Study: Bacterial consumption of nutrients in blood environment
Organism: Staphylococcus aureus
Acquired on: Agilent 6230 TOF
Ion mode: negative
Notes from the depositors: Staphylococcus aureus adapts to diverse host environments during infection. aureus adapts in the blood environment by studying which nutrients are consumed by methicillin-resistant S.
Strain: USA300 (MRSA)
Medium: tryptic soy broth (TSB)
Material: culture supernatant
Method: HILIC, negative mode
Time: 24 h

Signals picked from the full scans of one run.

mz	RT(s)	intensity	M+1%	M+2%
261.010	46	1.4e4	-	-
383.058	46	1.3e4	-	-
298.041	46	1.3e4	-	-
357.836	46	1.3e4	-	-
212.001	46	1.2e4	-	-
192.962	46	1.2e4	-	-
355.837	46	1.1e4	-	-
503.036	46	1.0e4	-	-
449.069	46	9.6e3	-	-
300.918	46	9.5e3	-	-
367.966	46	7.6e3	-	-
312.024	46	7.5e3	-	-
158.923	46	7.5e3	-	-
385.061	46	7.2e3	-	-
463.083	46	5.7e3	-	-
422.022	46	5.4e3	-	-
184.957	47	4.2e4	-	-
79.957	47	2.0e4	-	-
409.977	47	1.8e4	-	-
254.964	47	1.8e4	-	-
276.894	47	1.7e4	-	-
550.116	47	1.5e4	-	-
341.034	47	1.3e4	-	-
270.984	47	1.1e4	-	-
455.016	47	1.0e4	-	-
184.910	47	9.3e3	-	-
663.480	47	8.7e3	-	-
254.911	47	8.3e3	-	-
578.859	47	7.9e3	-	-
580.857	47	7.3e3	-	-
172.939	47	6.3e3	-	-
433.042	47	5.9e3	-	-
324.053	47	5.5e3	-	-
637.148	48	3.7e4	27	-
286.005	48	2.0e4	-	-
300.014	48	1.6e4	-	-
290.069	48	1.1e4	-	-
325.960	48	8.1e3	-	-
493.719	48	8.1e3	-	-
280.986	48	8.0e3	-	-
421.934	48	7.5e3	-	-
168.971	48	7.1e3	-	-
458.069	48	6.8e3	-	-
362.005	48	6.1e3	-	-
395.963	48	5.7e3	-	-
627.110	48	5.7e3	-	-
110.973	49	3.7e4	-	-
200.953	49	2.3e4	-	-
424.085	49	2.3e4	-	-
153.018	49	2.1e4	-	-
216.791	49	9.7e3	-	-
219.991	49	8.4e3	-	-
451.991	49	6.9e3	-	-
437.999	49	5.7e3	-	-
797.249	49	5.5e3	-	-
343.026	49	5.1e3	-	-
239.759	50	4.4e4	-	-
232.975	50	2.4e4	-	-
245.755	50	1.9e4	-	-
285.707	50	1.8e4	-	-
329.013	50	1.5e4	-	-
243.977	50	1.4e4	-	-
141.921	50	1.4e4	-	-
387.020	50	1.4e4	-	-
218.788	50	1.3e4	-	-
344.011	50	1.2e4	38	-
410.067	50	9.2e3	-	-
359.019	50	8.5e3	-	-
143.912	50	7.9e3	-	-
1101.841	50	7.5e3	-	-
373.035	50	7.4e3	-	-
665.144	50	7.2e3	-	-
283.709	50	6.7e3	-	-
194.909	50	6.7e3	-	-
624.804	50	6.4e3	-	-
255.735	50	6.0e3	-	-
289.701	50	5.9e3	-	-
443.902	50	5.2e3	-	-
357.078	51	4.5e4	20	19
229.961	51	2.5e4	-	-
194.995	51	2.1e4	-	-
263.068	51	1.6e4	-	-
287.704	51	1.6e4	-	-
279.015	51	1.6e4	-	-
398.032	51	1.5e4	-	-
255.993	51	1.2e4	-	-
202.963	51	9.5e3	-	-
198.813	51	9.4e3	-	-
1099.838	51	6.6e3	-	-
154.972	51	6.2e3	-	-
442.043	51	5.7e3	-	-
445.896	51	5.3e3	-	-
176.984	51	5.2e3	-	-
295.035	51	5.1e3	-	-
287.985	52	2.9e4	-	-
999.920	52	2.3e4	22	97
180.981	52	1.9e4	-	-
525.132	52	1.6e4	-	-
360.007	52	8.5e3	-	-
498.102	52	8.3e3	-	-
